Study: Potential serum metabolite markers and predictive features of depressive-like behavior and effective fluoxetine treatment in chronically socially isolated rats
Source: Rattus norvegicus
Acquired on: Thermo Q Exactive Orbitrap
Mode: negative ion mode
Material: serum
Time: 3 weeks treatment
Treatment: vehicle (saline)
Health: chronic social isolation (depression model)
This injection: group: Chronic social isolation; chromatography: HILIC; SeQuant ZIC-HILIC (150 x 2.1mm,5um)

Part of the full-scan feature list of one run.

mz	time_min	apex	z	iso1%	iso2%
157.8731	14.05	1.0e5	-	-	-
414.1144	14.05	1.9e4	-	-	-
204.0486	14.05	1.6e4	-	-	-
199.0230	14.05	1.4e4	-	-	-
506.0630	14.05	8.4e3	-	-	-
802.5604	14.05	7.6e3	-	-	-
174.0569	14.05	7.4e3	-	-	-
135.0311	14.11	2.9e5	-	-	-
155.8752	14.11	2.2e5	-	-	-
73.9707	14.11	1.0e5	-	-	-
159.8705	14.11	3.3e4	-	-	-
180.8796	14.11	1.1e4	-	-	-
240.9469	14.11	1.0e4	-	-	-
78.9191	14.11	9.4e3	-	-	-
127.0045	14.11	8.2e3	-	-	-
134.0372	14.11	7.4e3	-	-	-
86.0002	14.16	1.3e5	-	-	-
178.8813	14.16	3.3e4	-	-	-
238.9499	14.16	1.7e4	-	-	-
180.9245	14.16	1.5e4	-	-	-
482.1015	14.16	1.2e4	-	-	-
118.0061	14.16	1.0e4	-	-	-
121.0723	14.16	9.4e3	-	-	-
114.0290	14.16	7.8e3	-	-	-
124.0085	14.22	3.5e4	-	-	-
195.9927	14.22	2.3e4	-	-	-
148.9810	14.22	1.8e4	-	-	-
182.8972	14.22	7.3e3	-	-	-
101.0254	14.27	4.1e5	-	-	-
116.9085	14.27	1.6e5	-	-	-
146.9842	14.27	5.2e4	-	-	-
221.0127	14.27	4.5e4	-	-	-
237.0555	14.27	2.1e4	-	-	-
337.0130	14.27	1.3e4	-	-	-
360.9740	14.27	1.1e4	-	-	-
306.9993	14.27	9.3e3	-	-	-
63.9925	14.27	7.4e3	-	-	-
150.9925	14.27	7.3e3	-	-	-
128.9342	14.33	2.4e5	-	-	-
89.0019	14.33	6.6e4	-	-	-
262.9894	14.33	2.2e4	-	-	-
240.9111	14.33	1.7e4	-	-	-
146.9624	14.33	1.0e4	-	-	-
319.2275	14.33	9.4e3	-	-	-
123.0213	14.33	7.8e3	-	-	-
394.8903	14.33	7.8e3	-	-	-
293.0486	14.33	7.0e3	-	-	-
71.0139	14.38	1.2e5	-	-	-
220.0079	14.38	2.0e4	-	-	-
227.1154	14.44	3.7e5	1	10	-
294.1127	14.44	3.9e4	-	-	-
334.8797	14.44	1.2e4	-	-	-
176.0071	14.44	9.0e3	-	-	-
238.9319	14.44	6.8e3	-	-	-
269.0253	14.49	1.1e4	-	-	-
581.2803	14.49	9.4e3	-	-	-
209.0559	14.49	7.7e3	-	-	-
78.9862	14.49	6.9e3	-	-	-
368.9499	14.49	6.6e3	-	-	-
154.9485	14.55	1.1e4	-	-	-
178.8161	14.55	7.0e3	-	-	-
75.0090	14.60	3.6e5	-	-	-
242.0521	14.60	2.9e4	-	-	-
292.9865	14.60	2.0e4	-	-	-
256.9367	14.60	1.3e4	-	-	-
302.9418	14.60	9.5e3	-	-	-
208.9351	14.60	7.9e3	-	-	-
214.0495	14.66	3.8e4	-	-	-
215.0334	14.66	3.4e4	-	-	-
162.8949	14.66	2.6e4	-	-	-
221.9739	14.66	1.8e4	-	-	-
217.0302	14.66	1.6e4	-	-	-
324.9237	14.66	1.4e4	-	-	-
326.9032	14.66	1.3e4	-	-	-
405.0000	14.66	8.1e3	-	-	-
147.9402	14.66	7.9e3	-	-	-
179.0359	14.66	7.2e3	-	-	-
75.0089	14.71	3.7e5	-	-	-
126.9371	14.71	3.5e5	-	-	-
89.0024	14.71	7.6e4	-	-	-
224.0781	14.71	7.3e4	-	-	-
89.0484	14.71	6.0e4	-	-	-
268.1037	14.71	4.0e4	-	-	-
77.0157	14.71	1.2e4	-	-	-
114.9354	14.71	7.3e3	-	-	-
190.9502	14.71	6.8e3	-	-	-
308.9962	14.71	6.7e3	-	-	-
118.9054	14.77	1.8e5	-	-	-
89.0432	14.77	1.2e4	-	-	-
232.9756	14.77	1.1e4	-	-	-
177.0129	14.77	1.0e4	-	-	-
169.0878	14.77	7.7e3	-	-	-
72.0172	14.77	7.0e3	-	-	-
258.1457	14.82	4.7e4	-	-	-
175.0062	14.82	1.6e4	-	-	-
253.1193	14.82	1.0e4	-	-	-
300.9625	14.82	7.8e3	-	-	-
269.1229	14.88	1.4e4	-	-	-
112.9829	14.88	1.4e4	-	-	-
201.1363	14.93	3.3e5	1	9	-
160.8979	14.93	3.1e4	-	-	-
138.8613	14.93	3.0e4	-	-	-
77.0153	14.93	1.2e4	-	-	-
164.0363	14.93	7.8e3	-	-	-
163.0410	14.93	7.2e3	-	-	-
89.0406	14.99	1.6e4	-	-	-
128.0729	14.99	9.7e3	-	-	-
128.0543	14.99	9.7e3	-	-	-
89.0378	15.04	1.6e4	-	-	-
122.8996	15.04	8.8e3	-	-	-
89.0151	15.10	5.1e4	-	-	-
157.0002	15.10	5.0e4	-	-	-
244.1304	15.10	2.1e4	-	-	-
112.9912	15.10	1.7e4	-	-	-
379.9959	15.10	1.1e4	-	-	-
129.9375	15.10	8.2e3	-	-	-
775.3621	15.10	7.1e3	-	-	-
147.0675	15.10	6.6e3	-	-	-
123.0293	15.10	6.5e3	-	-	-
89.0031	15.15	7.0e4	-	-	-
274.1408	15.15	7.0e4	-	-	-
195.0893	15.15	5.6e4	-	-	-
270.9920	15.15	2.8e4	-	-	-
121.0421	15.15	1.0e4	-	-	-
108.0467	15.15	8.7e3	-	-	-
208.9617	15.15	8.4e3	-	-	-
158.9979	15.15	6.6e3	-	-	-
85.0047	15.15	6.5e3	-	-	-
126.9372	15.21	3.6e5	-	-	-
86.0002	15.21	1.9e5	-	-	-
130.9848	15.21	1.3e5	1	15	-
203.0055	15.21	6.0e4	-	-	-
126.0209	15.21	4.4e4	-	-	-
226.9664	15.21	3.6e4	-	-	-
100.0049	15.21	2.4e4	-	-	-
213.9111	15.21	2.0e4	-	-	-
112.0054	15.21	1.5e4	-	-	-
197.0228	15.21	1.5e4	-	-	-
315.0183	15.21	1.5e4	-	-	-
383.0056	15.21	1.1e4	-	-	-
150.9480	15.21	7.2e3	-	-	-
188.9215	15.21	6.9e3	-	-	-
221.0606	15.26	8.3e4	-	-	-
89.0474	15.26	8.2e4	-	-	-
217.1197	15.26	7.9e4	-	-	-
223.1092	15.26	4.9e4	-	-	-
315.1673	15.26	2.9e4	-	-	-
286.1045	15.26	2.3e4	-	-	-
102.9898	15.26	2.1e4	-	-	-
304.9087	15.26	1.9e4	-	-	-
112.0167	15.26	1.7e4	-	-	-
272.9588	15.26	1.4e4	-	-	-
175.9695	15.26	1.0e4	-	-	-
165.0314	15.26	9.8e3	-	-	-
218.9826	15.26	9.2e3	-	-	-
272.0888	15.26	9.0e3	-	-	-
224.0416	15.26	8.6e3	-	-	-
136.0526	15.26	7.8e3	-	-	-
270.0911	15.26	7.2e3	-	-	-
172.0625	15.26	6.5e3	-	-	-
239.0168	15.32	9.9e4	-	-	-
119.9482	15.32	5.6e4	-	-	-
243.0237	15.32	3.5e4	-	-	-
214.1315	15.32	3.4e4	-	-	-
171.9873	15.32	1.0e4	-	-	-
77.0156	15.32	1.0e4	-	-	-
80.9172	15.32	1.0e4	-	-	-
174.0028	15.37	4.2e5	-	-	-
247.0309	15.37	1.0e5	-	-	-
283.1048	15.37	4.3e4	-	-	-
254.1124	15.37	3.8e4	-	-	-
132.9824	15.37	2.5e4	-	-	-
269.0127	15.37	1.5e4	-	-	-
129.0056	15.37	1.3e4	-	-	-
148.9507	15.37	1.2e4	-	-	-
205.0028	15.37	1.2e4	-	-	-
177.0130	15.37	9.2e3	-	-	-
215.0102	15.37	8.8e3	-	-	-
306.9995	15.37	8.6e3	-	-	-
199.0272	15.37	6.8e3	-	-	-
75.0089	15.43	3.9e5	-	-	-
187.1207	15.43	8.6e4	-	-	-
129.9769	15.43	7.0e4	-	-	-
89.0155	15.43	6.1e4	-	-	-
129.0206	15.43	3.3e4	-	-	-
172.9949	15.43	2.3e4	-	-	-
92.9286	15.43	2.1e4	-	-	-
301.1516	15.43	1.6e4	-	-	-
338.9794	15.43	1.6e4	-	-	-
294.9532	15.43	1.5e4	-	-	-
166.0631	15.43	1.1e4	-	-	-
94.0395	15.43	9.7e3	-	-	-
150.9926	15.43	7.9e3	-	-	-
160.0228	15.43	7.5e3	-	-	-
146.9671	15.48	4.3e5	-	-	-
89.0343	15.48	4.8e4	-	-	-
104.0445	15.48	3.4e4	-	-	-
242.1151	15.48	1.7e4	-	-	-
94.9257	15.48	1.3e4	-	-	-
110.0010	15.48	1.2e4	-	-	-
63.9925	15.48	1.1e4	-	-	-
258.1820	15.48	1.1e4	-	-	-
164.0476	15.48	8.1e3	-	-	-
238.9320	15.48	7.2e3	-	-	-
286.1884	15.54	9.8e4	-	-	-
257.1258	15.54	4.7e4	-	-	-
211.9140	15.54	2.4e4	-	-	-
159.9830	15.54	2.4e4	-	-	-
121.9453	15.54	2.0e4	-	-	-
77.0154	15.54	1.6e4	-	-	-
122.0737	15.54	1.4e4	-	-	-
147.9430	15.54	1.1e4	-	-	-
384.9353	15.54	9.2e3	-	-	-
775.3604	15.54	7.6e3	-	-	-
370.9172	15.54	7.3e3	-	-	-
121.0722	15.54	7.3e3	-	-	-
126.9392	15.54	7.1e3	-	-	-
180.9005	15.59	2.2e4	-	-	-
197.9638	15.59	2.1e4	-	-	-
162.0207	15.59	9.5e3	-	-	-
165.0566	15.59	9.3e3	-	-	-
204.0058	15.59	8.3e3	-	-	-
176.9259	15.59	7.1e3	-	-	-
136.8643	15.64	1.6e5	-	-	-
244.1302	15.64	5.4e4	-	-	-
207.9190	15.64	1.1e4	-	-	-
185.0827	15.64	7.1e3	-	-	-
302.1468	15.70	9.2e4	-	-	-
230.9970	15.70	6.4e4	-	-	-
144.9605	15.70	4.9e4	-	-	-
284.1614	15.70	1.9e4	-	-	-
126.9063	15.70	1.2e4	-	-	-
136.9110	15.70	1.2e4	-	-	-
182.8972	15.70	6.6e3	-	-	-
172.1101	15.75	2.4e5	-	-	-
178.9212	15.75	1.0e5	-	-	-
126.8823	15.75	5.2e4	-	-	-
170.8718	15.75	5.0e4	-	-	-
214.8976	15.75	4.5e4	-	-	-
128.8793	15.75	3.8e4	-	-	-
145.0994	15.75	3.6e4	-	-	-
216.8945	15.75	2.8e4	-	-	-
172.8686	15.75	2.7e4	-	-	-
180.9183	15.75	2.7e4	-	-	-
159.8797	15.81	1.6e5	-	-	-
158.8477	15.81	8.2e4	-	-	-
143.8662	15.81	7.4e4	-	-	-
191.8559	15.81	5.9e4	-	-	-
183.8490	15.81	4.6e4	-	-	-
201.1252	15.81	4.4e4	-	-	-
122.8956	15.81	2.8e4	-	-	-
152.8962	15.81	2.8e4	-	-	-
168.8372	15.81	2.6e4	-	-	-
98.9652	15.81	2.4e4	-	-	-
164.9358	15.81	2.0e4	-	-	-
97.9604	15.81	1.9e4	-	-	-
208.9743	15.81	1.8e4	-	-	-
181.9385	15.81	1.5e4	-	-	-
241.9163	15.81	1.3e4	-	-	-
172.8313	15.81	1.3e4	-	-	-
94.0055	15.81	1.1e4	-	-	-
186.8567	15.81	1.0e4	-	-	-
130.9587	15.81	9.4e3	-	-	-
199.8875	15.81	8.8e3	-	-	-
123.0100	15.81	8.4e3	-	-	-
164.8370	15.86	4.1e5	-	-	-
189.8589	15.86	3.7e5	-	-	-
98.9568	15.86	1.3e5	-	-	-
141.8691	15.86	1.2e5	-	-	-
161.8768	15.86	8.8e4	-	-	-
214.8806	15.86	7.7e4	-	-	-
216.9098	15.86	7.0e4	-	-	-
164.9484	15.86	6.3e4	-	-	-
166.8341	15.86	3.8e4	-	-	-
196.8856	15.86	3.5e4	-	-	-
185.8664	15.86	3.3e4	-	-	-
185.8460	15.86	3.1e4	-	-	-
186.9303	15.86	3.0e4	-	-	-
170.8342	15.86	2.8e4	-	-	-
197.8904	15.86	2.0e4	-	-	-
260.8733	15.86	1.9e4	-	-	-
69.0094	15.86	1.6e4	-	-	-
175.0257	15.86	1.1e4	-	-	-
270.1460	15.86	1.1e4	-	-	-
229.9373	15.86	1.1e4	-	-	-
128.9343	15.92	2.6e5	-	-	-
187.1208	15.92	1.9e5	1	10	-
274.1408	15.92	1.1e5	-	-	-
89.0475	15.92	7.8e4	-	-	-
203.1045	15.92	5.2e4	-	-	-
336.8586	15.92	3.4e4	-	-	-
94.9815	15.92	1.1e4	-	-	-
176.8441	15.92	9.5e3	-	-	-
174.8659	15.92	6.7e3	-	-	-
191.9946	15.92	6.5e3	-	-	-
137.0365	16.03	2.8e4	-	-	-
89.0085	16.03	1.6e4	-	-	-
89.0382	16.03	1.3e4	-	-	-
274.0114	16.08	6.2e4	-	-	-
89.0427	16.08	2.2e4	-	-	-
146.0259	16.08	1.1e4	-	-	-
122.0342	16.08	8.3e3	-	-	-
155.0604	16.14	5.1e5	-	-	-
331.1135	16.14	4.5e5	1	13	-
75.0090	16.14	4.0e5	-	-	-
222.0500	16.14	3.4e5	1	10	-
162.0711	16.14	3.2e5	-	-	-
318.1426	16.14	2.9e5	-	-	-
91.0293	16.14	2.8e5	-	-	-
137.0368	16.14	2.3e5	-	-	-
217.0582	16.14	2.0e5	-	-	-
156.0675	16.14	1.9e5	-	-	-
253.9870	16.14	1.7e5	1	7	-
162.0773	16.14	1.6e5	-	-	-
118.0425	16.14	1.4e5	-	-	-
118.0816	16.14	1.4e5	-	-	-
147.0311	16.14	1.2e5	-	-	-
136.0528	16.14	1.2e5	-	-	-
93.0466	16.14	8.9e4	-	-	-
156.0702	16.14	5.4e4	-	-	-
108.0579	16.14	4.7e4	-	-	-
209.9977	16.14	3.9e4	-	-	-
244.0939	16.14	3.8e4	-	-	-
100.0576	16.14	3.6e4	-	-	-
165.0787	16.14	3.5e4	-	-	-
109.0421	16.14	3.1e4	-	-	-
315.9661	16.14	2.5e4	-	-	-
379.0502	16.14	2.5e4	-	-	-
226.0697	16.14	2.4e4	-	-	-
268.0425	16.14	2.3e4	-	-	-
232.9319	16.14	2.3e4	-	-	-
194.0827	16.14	1.9e4	-	-	-
252.0296	16.14	1.9e4	-	-	-
115.0049	16.14	1.7e4	-	-	-
161.0231	16.14	1.5e4	-	-	-
134.0009	16.14	1.5e4	-	-	-
185.1191	16.14	1.5e4	-	-	-
164.8919	16.14	1.5e4	-	-	-
166.0447	16.14	1.5e4	-	-	-
129.0319	16.14	1.3e4	-	-	-
172.0988	16.14	1.2e4	-	-	-
125.0369	16.14	1.2e4	-	-	-
199.0508	16.14	1.1e4	-	-	-
135.0312	16.19	2.4e5	1	5	-
154.0693	16.19	2.0e5	-	-	-
133.0155	16.19	1.5e5	-	-	-
340.1246	16.19	1.4e5	-	-	-
231.0611	16.19	6.4e4	-	-	-
282.0051	16.19	5.8e4	-	-	-
190.0396	16.19	5.8e4	-	-	-
363.0508	16.19	5.7e4	-	-	-
294.9899	16.19	5.1e4	-	-	-
212.0214	16.19	5.0e4	-	-	-
144.0465	16.19	4.9e4	-	-	-
399.1007	16.19	4.6e4	-	-	-
268.0549	16.19	4.5e4	-	-	-
284.0023	16.19	4.3e4	-	-	-
317.9635	16.19	2.8e4	-	-	-
262.9979	16.19	2.7e4	-	-	-
192.0368	16.19	2.0e4	-	-	-
214.0185	16.19	1.6e4	-	-	-
389.0726	16.19	1.4e4	-	-	-
88.0411	16.19	1.2e4	-	-	-
171.0672	16.19	1.1e4	-	-	-
108.0468	16.19	1.0e4	-	-	-
191.0205	16.19	9.6e3	-	-	-
138.0291	16.19	8.9e3	-	-	-
233.9304	16.19	8.6e3	-	-	-
239.0401	16.25	8.9e4	-	-	-
216.1357	16.25	2.1e4	-	-	-
248.0511	16.25	1.4e4	-	-	-
61.9882	16.30	4.6e5	-	-	-
71.0139	16.30	9.0e4	-	-	-
266.0757	16.30	5.3e4	-	-	-
234.9549	16.30	1.3e4	-	-	-
127.9406	16.30	1.2e4	-	-	-
146.9671	16.36	2.2e5	-	-	-
132.8691	16.36	1.9e5	-	-	-
134.8664	16.36	1.2e5	-	-	-
122.8996	16.36	9.7e3	-	-	-
89.0031	16.41	7.5e4	-	-	-
115.9221	16.41	6.6e3	-	-	-
89.0156	16.47	5.8e4	-	-	-
77.0156	16.47	1.6e4	-	-	-
240.9468	16.47	1.2e4	-	-	-
177.0128	16.47	1.1e4	-	-	-
174.1026	16.52	4.9e5	-	-	-
138.0945	16.52	4.4e5	-	-	-
567.3328	16.52	4.4e5	-	-	-
393.2216	16.52	4.4e5	-	-	-
75.0089	16.52	3.9e5	-	-	-
201.0387	16.52	3.0e5	1	7	-
521.3271	16.52	2.4e5	-	-	-
263.1359	16.52	1.8e5	-	-	-
369.1976	16.52	1.6e5	-	-	-
319.0344	16.52	1.4e5	-	-	-
182.1099	16.52	1.0e5	-	-	-
132.0808	16.52	9.3e4	-	-	-
273.0290	16.52	8.4e4	-	-	-
437.2474	16.52	6.2e4	-	-	-
